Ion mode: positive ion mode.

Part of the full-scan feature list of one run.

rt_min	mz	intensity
15.34	612.640	1.8e1
15.34	102.130	1.6e1
15.34	654.325	9.1e0
15.35	634.631	2.9e1
15.35	551.547	2.3e1
15.35	565.561	2.1e1
15.35	628.597	1.9e1
15.35	481.481	1.0e1
15.36	101.014	3.7e1
15.36	142.997	3.0e1
15.36	512.533	2.8e1
15.36	702.690	1.4e1
15.36	645.634	1.4e1
15.36	178.994	1.1e1
15.36	125.970	9.1e0
15.37	648.655	2.8e1
15.37	609.617	2.2e1
15.37	244.897	2.2e1
15.37	927.258	1.5e1
15.37	356.841	6.1e0
15.38	622.637	3.3e1
15.38	676.673	2.0e1
15.38	630.592	1.9e1
15.38	541.557	1.3e1
15.38	111.684	6.6e0
15.39	578.576	3.9e1
15.39	652.676	2.0e1
15.39	621.617	1.7e1
15.39	182.197	1.4e1
15.39	246.900	1.0e1
15.39	102.090	9.1e0
15.39	172.998	8.1e0
15.40	632.638	3.2e1
15.40	610.632	3.1e1
15.40	616.579	2.5e1
15.40	506.474	2.0e1
15.40	507.273	1.2e1
15.40	154.975	1.2e1
15.41	646.634	2.6e1
15.41	678.685	1.7e1
15.41	515.548	9.2e0
15.42	564.554	4.1e1
15.42	592.585	3.9e1
15.42	245.889	3.8e1
15.42	548.531	3.5e1
15.42	165.999	3.3e1
15.42	453.795	2.7e1
15.42	114.020	2.3e1
15.42	639.655	2.0e1
15.42	637.645	1.8e1
15.42	675.674	1.4e1
15.42	105.961	1.4e1
15.42	103.959	1.3e1
15.42	554.442	1.2e1
15.42	171.152	1.0e1
15.42	102.136	1.7e1
15.42	514.547	1.4e1
15.42	136.027	1.3e1
15.42	102.509	8.7e0
15.42	531.497	7.1e0
15.43	590.573	4.3e1
15.43	604.592	3.8e1
15.43	508.497	3.1e1
15.43	453.788	2.8e1
15.43	565.564	2.7e1
15.43	551.534	2.1e1
15.43	629.592	1.9e1
15.43	670.644	1.7e1
15.43	113.522	9.1e0
15.43	109.521	8.1e0
15.44	616.589	2.9e1
15.44	482.503	2.0e1
15.44	561.533	1.8e1
15.44	170.099	1.0e1
15.44	490.442	9.1e0
15.45	522.514	4.1e1
15.45	579.569	2.5e1
15.45	674.667	2.0e1
15.45	110.024	1.8e1
15.45	149.028	9.1e0
15.46	510.510	4.1e1
15.46	537.527	2.6e1
15.46	100.966	2.1e1
15.46	509.494	1.9e1
15.46	619.602	1.7e1
15.46	103.964	1.7e1
15.46	654.699	1.5e1
15.46	661.662	1.4e1
15.46	124.969	1.1e1
15.46	125.977	1.1e1
15.46	677.667	9.9e0
15.46	178.998	9.7e0
15.47	579.582	2.8e1
15.47	618.600	2.6e1
15.47	525.529	2.2e1
15.47	609.620	1.8e1
15.47	562.540	4.5e1
15.47	547.533	1.4e1
15.47	156.995	1.0e1
15.47	460.768	5.1e0
15.48	101.514	3.1e1
15.48	165.995	3.1e1
15.48	482.473	2.3e1
15.48	667.673	1.4e1
15.49	284.921	3.4e1
15.49	511.508	2.2e1
15.49	542.567	1.8e1
15.49	680.717	1.2e1
15.50	576.559	4.2e1
15.50	578.562	4.2e1
15.50	638.665	2.8e1
15.50	393.303	1.0e1
15.50	109.524	7.1e0
15.50	391.821	5.1e0
15.51	562.546	4.1e1
15.51	245.889	3.7e1
15.51	620.624	3.6e1
15.51	634.649	3.4e1
15.51	602.572	3.0e1
15.51	484.497	2.1e1
15.51	480.465	1.7e1
15.51	659.651	1.3e1
15.51	113.518	1.2e1
15.52	580.587	4.3e1
15.52	582.603	3.8e1
15.52	101.512	2.8e1
15.52	607.598	2.6e1
15.52	633.620	2.1e1
15.52	586.535	2.0e1
15.52	103.961	1.7e1
15.52	354.937	1.1e1
15.52	504.473	1.0e1
15.53	546.509	2.8e1
15.53	650.686	2.7e1
15.53	453.804	2.0e1
15.53	182.193	1.8e1
15.53	102.133	1.6e1
15.53	539.553	3.1e1
15.53	614.568	2.6e1
15.53	555.573	2.1e1
15.53	675.683	1.2e1
15.53	100.082	4.1e0
15.54	223.995	4.4e1
15.54	496.498	2.4e1
15.54	101.970	1.1e1
15.55	141.964	3.8e1
15.55	665.696	1.5e1
15.55	457.356	6.1e0
15.56	245.892	3.0e1
15.56	600.573	2.4e1
15.56	114.018	1.9e1
15.56	626.666	1.4e1
15.56	137.968	1.1e1
15.56	105.959	1.1e1
15.57	284.925	3.7e1
15.57	145.961	3.6e1
15.57	670.644	1.8e1
15.57	601.566	1.7e1
15.57	615.584	1.4e1
15.57	657.595	1.1e1
15.58	142.996	2.7e1
15.58	704.710	1.4e1
15.58	508.491	3.0e1
15.58	595.600	2.8e1
15.58	560.520	2.2e1
15.59	588.548	3.2e1
15.60	553.562	2.7e1
15.60	660.665	2.7e1
15.61	620.613	3.7e1
15.61	650.672	3.3e1
15.61	183.969	1.4e1
15.61	527.557	1.2e1
15.62	647.635	1.8e1
15.62	528.553	1.8e1
15.62	141.959	1.7e1
15.62	716.738	1.1e1
15.62	722.639	9.2e0
15.62	746.772	8.1e0
15.62	102.515	5.1e0
15.63	596.613	4.2e1
15.63	636.641	3.8e1
15.63	498.516	2.7e1
15.63	577.554	2.5e1
15.63	642.612	2.1e1
15.63	497.492	1.2e1
15.63	167.993	1.1e1
15.64	554.570	4.2e1
15.64	648.663	3.7e1
15.64	672.654	1.8e1
15.64	453.797	1.5e1
15.64	689.701	1.5e1
15.64	313.914	1.5e1
15.64	744.752	7.1e0
15.64	524.536	4.5e1
15.64	604.590	4.3e1
15.64	522.510	3.1e1
15.64	165.999	2.6e1
15.64	100.958	1.6e1
15.64	673.642	1.4e1
15.64	684.654	1.1e1
